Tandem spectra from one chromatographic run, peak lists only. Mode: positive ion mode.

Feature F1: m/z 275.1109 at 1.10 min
{"mz": [275.110, 192.960, 125.061, 197.116, 182.987],
 "intensity": [100.00, 18.44, 14.18, 12.29, 10.40]}

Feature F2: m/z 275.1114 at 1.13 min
{"mz": [275.108, 231.088, 107.064, 109.105, 108.049, 253.006, 257.210, 179.067, 189.115, 233.076],
 "intensity": [100.00, 20.14, 13.79, 13.24, 11.80, 10.53, 10.35, 9.44, 9.44, 8.89]}

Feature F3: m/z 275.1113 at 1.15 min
{"mz": [275.109, 211.164, 227.132, 256.082, 221.225, 215.164, 153.079, 192.978],
 "intensity": [100.00, 9.33, 8.56, 6.77, 5.78, 3.89, 3.67, 1.22]}

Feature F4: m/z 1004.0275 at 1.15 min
{"mz": [943.995, 944.973, 493.907, 594.875, 263.123, 805.263, 644.024, 773.987, 666.654, 671.239, 261.103, 1001.300, 849.744, 688.045, 723.018, 946.554],
 "intensity": [100.00, 27.49, 14.36, 13.13, 11.19, 10.95, 10.71, 10.71, 10.22, 7.30, 6.32, 5.35, 5.11, 4.87, 4.14, 3.65]}

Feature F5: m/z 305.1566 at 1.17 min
{"mz": [107.088, 175.105, 258.256, 221.059, 246.077, 289.140, 244.875, 181.030],
 "intensity": [100.00, 95.13, 78.29, 69.89, 65.06, 55.40, 53.00, 47.00]}

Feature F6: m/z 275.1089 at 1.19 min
{"mz": [275.108, 257.192, 258.253, 231.093, 273.058, 257.243, 257.143],
 "intensity": [100.00, 14.43, 13.59, 7.47, 5.94, 4.41, 2.38]}

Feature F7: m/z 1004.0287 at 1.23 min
{"mz": [943.983, 945.005, 442.993, 901.981, 346.963, 509.901, 943.148, 922.007, 503.740, 585.751, 239.092, 595.869, 798.903, 477.684],
 "intensity": [100.00, 26.98, 18.82, 9.63, 9.41, 8.16, 7.74, 6.27, 5.86, 5.86, 5.44, 5.02, 4.18, 2.93]}

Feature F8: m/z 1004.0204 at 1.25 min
{"mz": [943.980, 944.994, 123.038, 84.079, 428.960, 431.064, 869.408, 220.062, 86.092, 608.936, 188.062, 703.539, 529.955, 929.140, 797.725, 564.851, 944.263, 369.108],
 "intensity": [100.00, 30.15, 24.93, 20.31, 19.69, 18.77, 17.85, 17.24, 15.38, 15.38, 15.08, 15.08, 12.30, 11.69, 11.08, 10.16, 9.23, 8.92]}

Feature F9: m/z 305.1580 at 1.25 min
{"mz": [305.159, 115.118, 121.102, 137.064, 177.058, 257.256, 175.031, 231.130, 285.274, 303.111, 259.942],
 "intensity": [100.00, 14.95, 14.10, 13.24, 11.75, 10.47, 10.04, 8.33, 7.48, 7.05, 6.20]}

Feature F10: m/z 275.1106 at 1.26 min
{"mz": [275.113, 137.096, 221.109, 259.119, 95.086, 114.017, 177.123, 233.986, 213.083, 246.907],
 "intensity": [100.00, 6.27, 6.27, 6.27, 5.89, 5.43, 3.84, 3.56, 2.99, 1.12]}

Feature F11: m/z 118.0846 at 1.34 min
{"mz": [118.086, 118.124],
 "intensity": [100.00, 11.49]}

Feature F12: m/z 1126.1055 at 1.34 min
{"mz": [205.095, 188.069, 922.007, 206.104, 189.072, 943.975, 789.976, 677.976, 922.985, 250.913, 790.995, 144.083, 321.935, 759.570, 207.061, 564.735, 207.097, 309.056],
 "intensity": [100.00, 39.48, 22.58, 11.15, 6.22, 4.89, 3.60, 2.83, 2.74, 2.53, 2.44, 2.40, 2.10, 1.97, 1.93, 1.84, 1.72, 1.67]}

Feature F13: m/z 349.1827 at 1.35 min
{"mz": [349.183, 193.086, 255.124, 277.217, 151.024, 216.107, 85.026, 211.998, 291.117, 347.186, 309.040, 251.101, 247.127, 255.074, 347.156, 304.066, 326.166, 291.207],
 "intensity": [100.00, 20.30, 18.30, 17.80, 16.30, 16.04, 14.54, 14.54, 12.54, 11.53, 11.03, 10.78, 10.53, 9.52, 9.52, 8.77, 8.27, 8.02]}

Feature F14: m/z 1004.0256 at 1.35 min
{"mz": [944.009, 944.987, 736.094, 310.234, 543.013, 551.098, 632.889, 534.396, 552.952, 746.965, 458.031, 415.806, 921.988, 1001.994, 894.036],
 "intensity": [100.00, 24.79, 10.37, 10.21, 9.89, 8.91, 8.26, 7.94, 7.94, 6.81, 6.16, 5.67, 5.02, 4.70, 4.54]}

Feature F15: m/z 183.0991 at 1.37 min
{"mz": [183.097, 159.968, 165.091, 97.966, 177.975, 123.042, 153.057, 142.961, 158.969, 141.964, 113.963],
 "intensity": [100.00, 51.95, 35.11, 30.35, 21.63, 18.82, 18.82, 17.70, 10.96, 10.11, 8.71]}

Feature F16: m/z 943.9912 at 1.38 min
{"mz": [943.996, 714.306, 692.956, 456.295, 373.120, 227.875, 541.130, 809.249, 311.057],
 "intensity": [100.00, 8.44, 4.63, 4.32, 4.11, 3.81, 3.70, 3.29, 2.06]}

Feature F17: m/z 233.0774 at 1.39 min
{"mz": [233.080, 136.931],
 "intensity": [100.00, 19.04]}

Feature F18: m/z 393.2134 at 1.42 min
{"mz": [393.210, 305.114, 303.185, 345.179, 171.124, 175.034, 149.021, 343.207, 181.054, 167.033, 348.184, 235.073, 354.112, 327.171, 355.256, 330.882],
 "intensity": [100.00, 25.34, 22.91, 19.79, 19.45, 19.45, 19.09, 18.75, 18.05, 17.02, 16.66, 15.28, 12.84, 12.15, 11.80, 6.25]}

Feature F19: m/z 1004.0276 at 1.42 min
{"mz": [944.005, 945.005, 522.412, 333.124, 717.073, 345.217, 544.944, 645.964, 782.152, 255.119, 827.078, 944.095, 370.111, 634.013, 805.786, 742.801, 845.811, 562.963],
 "intensity": [100.00, 30.27, 13.16, 12.50, 12.06, 11.84, 10.96, 10.75, 10.75, 9.87, 9.21, 8.99, 8.55, 8.55, 8.55, 7.68, 7.68, 7.46]}

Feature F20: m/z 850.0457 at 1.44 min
{"mz": [807.996, 850.046, 809.005, 299.929, 246.924, 583.994, 675.979, 563.979, 297.931, 409.945, 533.132, 412.925, 812.027, 332.974, 328.971, 439.995, 471.966, 483.007],
 "intensity": [100.00, 53.91, 13.07, 13.00, 7.34, 6.73, 5.81, 5.51, 5.43, 4.36, 4.21, 3.98, 3.90, 3.82, 3.75, 3.59, 3.59, 3.59]}

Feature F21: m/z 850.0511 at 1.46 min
{"mz": [808.001, 850.042, 809.004, 175.985, 245.936, 563.961, 809.055, 523.952, 431.945, 248.911, 469.954, 339.932, 480.038, 317.937, 451.939, 501.989, 359.939, 789.991],
 "intensity": [100.00, 33.86, 13.46, 9.06, 8.55, 8.55, 7.45, 6.60, 6.52, 6.27, 6.01, 5.84, 5.59, 4.91, 4.83, 4.83, 4.74, 4.74]}

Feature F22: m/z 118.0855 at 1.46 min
{"mz": [118.085, 99.951],
 "intensity": [100.00, 14.83]}

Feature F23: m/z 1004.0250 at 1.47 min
{"mz": [943.994, 945.014, 622.334, 511.120, 789.977, 829.873, 790.347, 600.115, 833.954, 790.042, 894.834, 418.173, 630.093],
 "intensity": [100.00, 30.20, 13.27, 9.19, 8.16, 8.16, 7.76, 7.35, 7.14, 6.73, 5.31, 4.49, 2.45]}

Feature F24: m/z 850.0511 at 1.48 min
{"mz": [808.003, 850.054, 809.010, 675.984, 809.991, 227.926, 431.957, 319.932, 238.962, 440.988, 304.917, 476.845, 411.935, 676.961, 371.009, 563.960, 246.925, 679.014],
 "intensity": [100.00, 88.82, 42.70, 20.34, 19.41, 11.33, 11.33, 11.02, 10.41, 9.63, 9.47, 9.47, 8.85, 8.85, 8.70, 8.70, 8.23, 8.23]}

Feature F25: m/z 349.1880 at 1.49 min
{"mz": [349.184, 161.064, 162.036, 285.202, 218.079, 185.092, 347.174],
 "intensity": [100.00, 36.06, 27.15, 20.81, 18.59, 17.85, 13.76]}

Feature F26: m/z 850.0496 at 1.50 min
{"mz": [808.006, 850.047, 675.984, 809.000, 543.969, 583.967, 810.003, 299.926, 523.957, 320.930, 268.919, 234.977, 509.182, 240.976, 231.906, 440.967, 566.365, 294.910],
 "intensity": [100.00, 46.78, 25.49, 22.33, 12.03, 11.93, 11.32, 9.48, 8.87, 7.54, 7.44, 6.83, 6.63, 6.12, 5.91, 5.81, 5.81, 5.61]}

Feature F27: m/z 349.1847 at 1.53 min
{"mz": [349.185, 347.256, 327.155, 227.994, 94.078, 177.099, 207.116, 217.078, 330.176, 193.060, 253.063, 303.184, 311.262, 185.085, 305.126, 347.178],
 "intensity": [100.00, 14.69, 12.29, 11.16, 10.74, 10.45, 10.17, 8.19, 8.05, 7.77, 7.77, 7.06, 6.49, 6.35, 5.93, 3.39]}

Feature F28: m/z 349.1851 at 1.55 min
{"mz": [349.182, 347.263, 181.053, 185.076, 189.160, 125.056, 305.144, 313.273, 215.045, 325.171, 202.979, 333.162],
 "intensity": [100.00, 20.46, 18.79, 15.87, 13.57, 13.15, 11.69, 10.86, 9.19, 7.51, 7.31, 7.31]}

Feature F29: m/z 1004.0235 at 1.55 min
{"mz": [943.978, 945.009, 297.141, 139.039, 413.123, 83.023, 484.870, 258.998, 348.979, 578.674, 303.186, 462.880, 574.050, 565.067, 977.931, 751.778],
 "intensity": [100.00, 33.64, 20.00, 18.48, 17.27, 16.97, 15.76, 13.33, 13.33, 13.33, 12.43, 11.82, 9.70, 6.06, 5.76, 4.85]}

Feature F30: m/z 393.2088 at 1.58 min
{"mz": [393.211, 114.137, 149.014, 165.040, 167.037, 223.099, 313.156, 265.136, 332.164, 113.132, 303.930, 334.078, 279.153, 337.125, 374.221, 233.072, 329.178, 331.174],
 "intensity": [100.00, 14.20, 13.31, 13.31, 13.09, 13.09, 13.09, 12.41, 12.41, 12.19, 11.53, 11.53, 10.20, 9.31, 9.31, 8.65, 8.65, 7.76]}

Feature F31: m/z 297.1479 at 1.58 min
{"mz": [257.244, 295.158, 258.248, 297.144, 235.005, 183.048, 238.222, 207.080, 231.142, 237.111, 169.057, 236.126, 121.101, 245.222, 215.056],
 "intensity": [100.00, 38.72, 37.08, 36.28, 29.03, 27.83, 27.42, 24.60, 20.57, 19.76, 18.96, 18.54, 17.33, 16.93, 4.84]}

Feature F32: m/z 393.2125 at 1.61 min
{"mz": [393.214, 149.027, 370.207, 125.097, 329.166, 299.057, 347.234, 377.276, 337.095, 203.987, 371.114, 167.027, 336.251, 189.030, 347.198, 351.316],
 "intensity": [100.00, 16.08, 15.23, 15.03, 15.03, 10.86, 10.44, 8.77, 8.56, 8.14, 7.51, 7.31, 7.31, 5.64, 5.43, 2.92]}

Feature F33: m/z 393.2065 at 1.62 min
{"mz": [393.211, 233.074, 149.021, 215.028, 159.082, 317.201, 348.193, 211.094, 303.077, 284.104, 368.163, 376.374, 330.172, 199.014, 338.790],
 "intensity": [100.00, 10.14, 8.14, 7.64, 6.13, 6.01, 5.51, 5.26, 5.26, 5.00, 4.88, 4.38, 3.88, 3.13, 1.75]}

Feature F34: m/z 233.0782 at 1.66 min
{"mz": [233.078, 232.138, 233.119],
 "intensity": [100.00, 26.81, 25.98]}

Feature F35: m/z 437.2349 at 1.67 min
{"mz": [437.233, 347.213, 414.076, 258.911, 435.232, 154.975, 337.111, 387.282, 352.206, 413.061, 421.488, 350.166, 421.823],
 "intensity": [100.00, 19.23, 13.50, 13.24, 11.95, 11.43, 10.39, 10.13, 9.87, 5.71, 3.90, 3.64, 3.64]}

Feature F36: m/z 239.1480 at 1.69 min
{"mz": [239.145, 89.061, 97.101, 133.085, 87.040, 222.155, 203.090, 221.139, 177.113, 205.203],
 "intensity": [100.00, 30.64, 30.32, 19.82, 15.61, 12.01, 11.71, 11.41, 7.51, 4.50]}

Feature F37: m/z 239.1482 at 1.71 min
{"mz": [239.145, 133.085, 163.104, 85.104, 97.101, 139.115, 222.077, 134.076],
 "intensity": [100.00, 26.56, 13.67, 13.48, 13.09, 11.52, 9.38, 9.18]}

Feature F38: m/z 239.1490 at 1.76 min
{"mz": [239.152, 89.060, 133.092, 177.113, 125.096, 113.060, 147.043, 127.037, 110.976, 163.140, 205.193, 224.121],
 "intensity": [100.00, 25.93, 19.40, 17.50, 10.85, 8.01, 7.87, 7.73, 7.19, 5.97, 5.56, 5.56]}

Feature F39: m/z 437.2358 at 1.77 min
{"mz": [437.239, 161.135, 399.001, 289.178, 177.165, 195.063, 218.057, 287.955, 435.114],
 "intensity": [100.00, 11.74, 11.24, 11.07, 10.24, 9.90, 8.06, 6.88, 5.54]}

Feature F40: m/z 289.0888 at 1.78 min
{"mz": [289.086, 123.044, 231.074, 86.095, 139.037, 176.058, 165.054, 283.084, 272.165, 280.052, 147.042, 256.080],
 "intensity": [100.00, 11.99, 10.16, 8.91, 7.99, 7.08, 6.96, 6.85, 5.82, 5.48, 4.34, 2.28]}

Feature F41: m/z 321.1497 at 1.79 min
{"mz": [321.152, 319.138, 299.130, 305.122, 277.098, 255.126, 275.194, 207.062, 259.122, 303.140, 133.078, 151.096, 247.080, 236.112, 302.025, 220.931, 201.991],
 "intensity": [100.00, 70.75, 12.18, 11.07, 8.12, 7.14, 7.00, 6.58, 6.16, 6.16, 6.02, 5.88, 5.88, 5.74, 3.78, 3.50, 1.96]}

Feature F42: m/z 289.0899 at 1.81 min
{"mz": [289.089, 139.035, 231.085, 166.099, 165.053, 105.034, 227.201, 187.038, 219.064, 287.162, 273.139, 253.099],
 "intensity": [100.00, 11.36, 10.89, 8.40, 7.64, 6.88, 5.92, 5.06, 4.87, 4.20, 3.82, 3.53]}

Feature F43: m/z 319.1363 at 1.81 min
{"mz": [319.136, 303.139, 225.114, 291.032, 276.014, 230.125, 195.062, 178.059, 263.009, 281.181, 291.141, 245.029, 308.723, 316.287],
 "intensity": [100.00, 21.09, 7.91, 6.84, 6.74, 6.05, 5.66, 5.08, 4.49, 4.30, 4.10, 2.83, 2.25, 2.15]}

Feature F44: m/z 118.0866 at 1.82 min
{"mz": [118.085, 100.112],
 "intensity": [100.00, 17.82]}

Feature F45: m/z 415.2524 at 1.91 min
{"mz": [415.249, 133.084, 177.109, 371.220, 331.196, 327.153, 399.174, 134.090, 287.148, 284.133, 390.240, 386.256, 231.099, 332.214, 368.161, 261.035, 263.001, 284.174],
 "intensity": [100.00, 90.77, 38.94, 28.56, 20.45, 19.32, 19.32, 14.84, 14.84, 14.28, 14.00, 13.72, 13.44, 12.61, 12.61, 12.32, 12.32, 12.32]}

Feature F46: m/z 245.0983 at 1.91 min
{"mz": [245.100, 191.108, 148.038, 191.147, 209.079, 130.998],
 "intensity": [100.00, 27.10, 22.22, 18.66, 17.77, 4.89]}

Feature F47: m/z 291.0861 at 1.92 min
{"mz": [291.090, 139.041, 169.046, 179.066, 123.043, 207.065, 165.054, 273.078, 186.087, 289.131, 250.198, 287.049, 243.076, 124.047, 161.058, 95.084, 151.039, 208.065],
 "intensity": [100.00, 42.14, 21.48, 20.50, 20.17, 16.03, 15.21, 14.21, 12.07, 12.07, 11.74, 11.57, 11.24, 10.25, 10.25, 9.75, 9.59, 8.92]}

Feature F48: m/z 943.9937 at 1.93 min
{"mz": [943.996, 384.897, 325.138, 389.089, 358.929, 623.005, 266.111, 323.179, 511.027, 922.038, 748.055, 574.937, 905.264, 434.727, 889.409, 849.159, 365.391, 256.936],
 "intensity": [100.00, 7.81, 6.73, 6.73, 6.32, 6.06, 5.92, 5.92, 5.79, 5.38, 5.25, 5.11, 4.71, 3.90, 3.77, 3.37, 2.29, 1.61]}

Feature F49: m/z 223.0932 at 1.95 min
{"mz": [223.095, 159.972],
 "intensity": [100.00, 33.08]}

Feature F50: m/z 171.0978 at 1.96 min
{"mz": [171.098, 85.173],
 "intensity": [100.00, 4.00]}

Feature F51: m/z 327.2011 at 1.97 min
{"mz": [327.198, 133.083, 239.148, 280.174, 156.080, 89.057, 309.203, 193.195, 193.070, 233.069, 283.185, 177.108, 159.148, 111.108, 228.060, 311.238, 325.265, 191.183],
 "intensity": [100.00, 83.69, 31.27, 27.03, 24.11, 23.78, 21.83, 21.50, 20.85, 20.19, 20.19, 19.54, 18.90, 18.24, 16.28, 15.31, 14.66, 14.00]}

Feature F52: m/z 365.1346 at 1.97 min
{"mz": [363.163, 333.224, 343.169, 167.077, 197.141, 303.143, 229.088, 165.034, 344.209, 195.137, 237.131, 139.051, 304.146, 314.215, 363.247, 305.153, 326.021, 234.072],
 "intensity": [100.00, 24.05, 23.23, 21.34, 20.00, 19.18, 18.65, 16.48, 15.94, 14.86, 14.32, 13.78, 13.51, 12.70, 11.89, 11.35, 11.35, 10.80]}

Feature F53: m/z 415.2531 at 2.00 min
{"mz": [415.258, 177.114, 133.087, 413.258, 89.060, 221.141, 371.236, 265.184, 255.024, 372.177, 318.207, 175.097, 283.028, 393.416, 264.122, 156.080, 337.170, 361.217],
 "intensity": [100.00, 56.88, 35.89, 24.80, 23.85, 19.27, 18.32, 17.94, 13.17, 11.83, 11.45, 11.26, 11.26, 9.35, 8.40, 8.20, 7.64, 7.06]}

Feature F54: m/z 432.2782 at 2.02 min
{"mz": [415.256, 416.258, 432.279, 219.129, 241.969, 177.105, 133.088, 374.293, 383.991, 239.151, 291.089, 159.068, 210.957, 249.959, 158.095, 139.034, 415.088, 303.116],
 "intensity": [100.00, 66.02, 65.23, 33.98, 32.01, 30.03, 23.72, 22.53, 22.53, 20.95, 17.79, 16.60, 16.60, 15.01, 14.62, 12.65, 12.26, 10.28]}

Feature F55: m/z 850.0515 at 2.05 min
{"mz": [807.997, 850.045, 808.980, 675.988, 431.951, 225.945, 523.958, 227.944, 543.970, 695.988, 632.024, 318.928, 460.988, 267.006, 501.141, 471.944, 655.992, 790.960],
 "intensity": [100.00, 36.65, 22.29, 15.64, 12.12, 7.92, 7.82, 7.62, 7.62, 7.53, 7.23, 6.35, 6.16, 6.06, 6.06, 5.96, 5.67, 5.67]}

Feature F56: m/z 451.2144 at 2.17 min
{"mz": [451.216, 140.084, 391.099, 391.190, 163.076, 325.191, 432.234, 225.122, 291.073, 106.084, 287.941, 394.224, 399.261, 295.116, 319.137, 251.100, 433.171, 423.167],
 "intensity": [100.00, 10.68, 10.56, 10.33, 8.94, 7.65, 7.54, 6.84, 6.61, 6.49, 6.15, 5.92, 5.92, 5.69, 5.57, 5.22, 5.22, 5.11]}

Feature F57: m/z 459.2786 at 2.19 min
{"mz": [459.274, 177.112, 327.198, 353.209, 221.140, 232.134, 219.112, 375.204, 335.138, 439.271, 195.125, 239.141, 415.251, 456.246, 283.124, 457.188, 287.086, 90.062],
 "intensity": [100.00, 29.57, 27.03, 13.17, 12.63, 9.27, 7.79, 7.66, 7.53, 7.53, 7.39, 7.39, 7.26, 7.12, 6.99, 6.99, 6.85, 6.45]}

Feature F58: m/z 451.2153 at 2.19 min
{"mz": [451.212, 393.201, 156.026, 239.130, 429.091, 283.161, 241.129, 212.100, 435.222, 433.237, 199.142, 263.085, 449.239, 265.117, 393.286, 294.863, 391.188, 301.063],
 "intensity": [100.00, 17.36, 5.11, 4.24, 3.97, 3.63, 3.57, 3.50, 3.43, 3.16, 3.10, 3.03, 3.03, 2.89, 2.69, 2.62, 2.49, 2.22]}

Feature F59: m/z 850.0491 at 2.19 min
{"mz": [807.997, 675.977, 501.152, 809.016, 850.043, 431.945, 222.955, 248.911, 563.963, 552.012, 185.947, 454.120, 810.026, 233.122, 267.993, 357.949, 383.081, 381.324],
 "intensity": [100.00, 32.67, 31.88, 31.74, 31.10, 15.32, 13.00, 11.46, 11.46, 10.37, 9.44, 9.29, 9.13, 8.98, 8.83, 8.67, 8.36, 8.20]}

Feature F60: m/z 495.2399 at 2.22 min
{"mz": [495.240, 185.079, 317.125, 479.219, 438.240, 209.084, 268.086, 435.219, 193.091, 493.126, 303.110, 194.058, 311.115, 235.091, 380.132, 407.185, 223.098, 377.084],
 "intensity": [100.00, 28.49, 16.43, 14.17, 11.79, 10.29, 10.29, 9.91, 9.66, 9.53, 8.78, 8.65, 8.28, 7.78, 6.77, 6.65, 6.52, 6.27]}

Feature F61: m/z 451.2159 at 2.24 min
{"mz": [451.215, 394.209, 263.122, 227.085, 283.032, 449.211, 391.190, 286.116, 327.138, 411.134, 330.988, 393.206, 427.258, 281.088, 414.217, 292.067, 413.072, 172.003],
 "intensity": [100.00, 4.42, 4.06, 3.95, 3.88, 3.53, 3.35, 2.99, 2.99, 2.93, 2.75, 2.75, 2.63, 2.57, 2.57, 2.45, 2.39, 2.33]}

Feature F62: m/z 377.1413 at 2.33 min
{"mz": [377.142, 319.138, 262.139, 332.218, 341.147, 149.056, 273.139, 291.107, 238.140, 319.074, 341.064, 166.094, 337.204, 353.208, 247.084, 338.002, 265.087, 233.080],
 "intensity": [100.00, 9.97, 7.39, 6.87, 6.02, 5.84, 5.58, 5.15, 4.90, 4.90, 4.72, 4.55, 4.38, 4.21, 4.12, 3.61, 3.44, 3.18]}

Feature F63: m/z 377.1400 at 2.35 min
{"mz": [377.143, 319.143, 233.046, 177.061, 202.046, 103.042, 145.064, 320.131, 263.163, 194.101, 278.096, 360.174, 111.044, 184.051, 215.055, 318.037, 338.185, 278.951],
 "intensity": [100.00, 12.51, 3.15, 3.07, 3.00, 2.20, 2.01, 2.01, 1.98, 1.87, 1.87, 1.87, 1.76, 1.76, 1.76, 1.76, 1.65, 1.28]}

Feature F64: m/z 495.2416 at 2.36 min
{"mz": [495.240, 437.235, 435.230, 211.133, 111.082, 493.271, 197.059, 320.126, 438.245, 347.122, 235.115, 478.204, 225.139, 285.040, 207.096, 379.133, 492.191, 409.182],
 "intensity": [100.00, 14.64, 5.09, 4.92, 4.52, 4.00, 3.72, 3.55, 3.43, 3.32, 3.03, 3.03, 2.92, 2.92, 2.86, 2.69, 2.69, 2.52]}

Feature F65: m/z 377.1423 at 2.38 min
{"mz": [377.143, 319.130, 149.062, 320.142, 317.124, 255.065, 360.167, 298.180, 195.119, 375.155, 303.120, 330.192, 375.217, 192.982, 246.073, 351.177],
 "intensity": [100.00, 12.41, 10.04, 8.79, 8.51, 8.23, 8.09, 7.95, 7.67, 7.11, 6.56, 6.27, 5.58, 5.02, 4.74, 2.09]}

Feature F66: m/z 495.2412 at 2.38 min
{"mz": [495.241, 437.232, 438.234, 251.123, 168.054, 243.123, 271.141, 349.204, 435.208, 229.050, 211.073, 249.034, 417.972, 177.109, 237.223, 305.152, 196.082, 408.340],
 "intensity": [100.00, 15.00, 5.29, 4.65, 3.05, 2.87, 2.64, 2.64, 2.55, 2.51, 2.42, 2.23, 2.05, 1.96, 1.87, 1.82, 1.78, 1.78]}

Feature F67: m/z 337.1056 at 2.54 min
{"mz": [337.104, 335.193, 333.187, 87.044, 173.073, 318.181, 283.140, 251.158, 289.106, 319.291, 331.218, 241.040, 277.130, 235.148, 166.089, 331.178, 113.017],
 "intensity": [100.00, 10.38, 5.44, 5.35, 4.94, 4.94, 4.70, 4.61, 4.28, 4.04, 3.79, 3.71, 3.46, 3.13, 2.88, 2.22, 1.40]}

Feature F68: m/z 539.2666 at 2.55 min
{"mz": [539.269, 479.241, 181.047, 481.251, 283.146, 151.041, 320.129, 483.165, 281.147, 209.117, 239.100, 295.153, 530.504, 343.102, 252.097, 338.106, 480.254, 288.057],
 "intensity": [100.00, 17.05, 5.41, 4.62, 3.53, 3.31, 2.78, 2.74, 2.67, 2.55, 2.52, 2.52, 2.44, 2.33, 2.25, 2.22, 2.22, 2.10]}

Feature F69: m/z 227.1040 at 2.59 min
{"mz": [227.103, 189.041, 161.062, 183.076, 191.104, 209.113, 149.129, 163.023, 99.081, 181.037, 135.110, 189.110],
 "intensity": [100.00, 72.46, 37.60, 25.07, 19.08, 17.98, 16.89, 16.08, 15.53, 13.35, 5.72, 4.90]}

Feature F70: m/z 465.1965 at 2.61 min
{"mz": [465.192, 291.106, 215.063, 303.181, 447.163, 153.090, 372.166, 247.095, 179.023, 305.154, 273.124, 201.111, 231.087, 409.167, 185.140, 245.056, 349.181, 179.130],
 "intensity": [100.00, 5.13, 3.93, 3.78, 3.74, 3.69, 3.49, 3.44, 3.34, 3.14, 2.89, 2.79, 2.64, 2.54, 2.44, 2.44, 2.44, 2.29]}

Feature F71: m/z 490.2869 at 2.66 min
{"mz": [490.282, 473.266, 133.084, 474.263, 455.244, 103.041, 235.117, 175.096, 163.093, 411.210, 191.095, 459.278, 254.131, 475.282, 87.043, 147.066, 89.056, 163.059],
 "intensity": [100.00, 46.53, 15.88, 14.09, 13.83, 12.21, 9.99, 9.48, 9.22, 8.20, 7.68, 7.60, 7.09, 7.00, 6.92, 6.83, 6.15, 6.15]}

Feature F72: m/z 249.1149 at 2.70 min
{"mz": [249.113, 204.079, 203.069, 207.056, 233.074, 205.081, 227.106, 189.043, 217.087, 219.102, 191.072, 159.077, 218.097, 157.053, 183.084, 185.094, 221.081, 173.041],
 "intensity": [100.00, 12.72, 7.60, 5.87, 5.79, 5.33, 4.90, 4.52, 4.39, 3.76, 3.72, 3.68, 3.51, 3.21, 3.17, 3.13, 3.09, 2.83]}

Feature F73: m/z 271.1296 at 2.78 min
{"mz": [271.130, 233.068, 207.056, 218.095, 263.110, 183.078, 189.043, 249.113, 181.048, 196.084, 240.112, 248.039, 171.039, 211.198, 254.230, 231.228, 231.015, 217.121],
 "intensity": [100.00, 50.00, 25.73, 20.89, 20.48, 19.01, 18.74, 16.58, 13.75, 10.24, 9.70, 9.03, 8.76, 8.62, 8.62, 8.09, 7.68, 7.55]}

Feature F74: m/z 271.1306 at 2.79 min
{"mz": [271.134, 207.052, 233.067, 251.076, 189.048, 207.147, 172.050, 99.042, 101.058, 235.132, 157.126, 230.142, 205.088, 211.078, 174.071, 211.208, 216.996, 227.104],
 "intensity": [100.00, 18.23, 16.63, 16.10, 11.65, 10.70, 9.11, 8.80, 8.69, 8.26, 8.05, 7.84, 7.63, 7.52, 7.20, 7.10, 6.99, 6.46]}

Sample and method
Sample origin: Homo sapiens
MS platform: maXis
Preparation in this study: Skin swabs from face locations; LC-MS/MS on a maXis QTOF instrument.
Time: day 1, 8 hours after first use
Treatment: Colgate facial cleanser
Material: facial skin swab
Data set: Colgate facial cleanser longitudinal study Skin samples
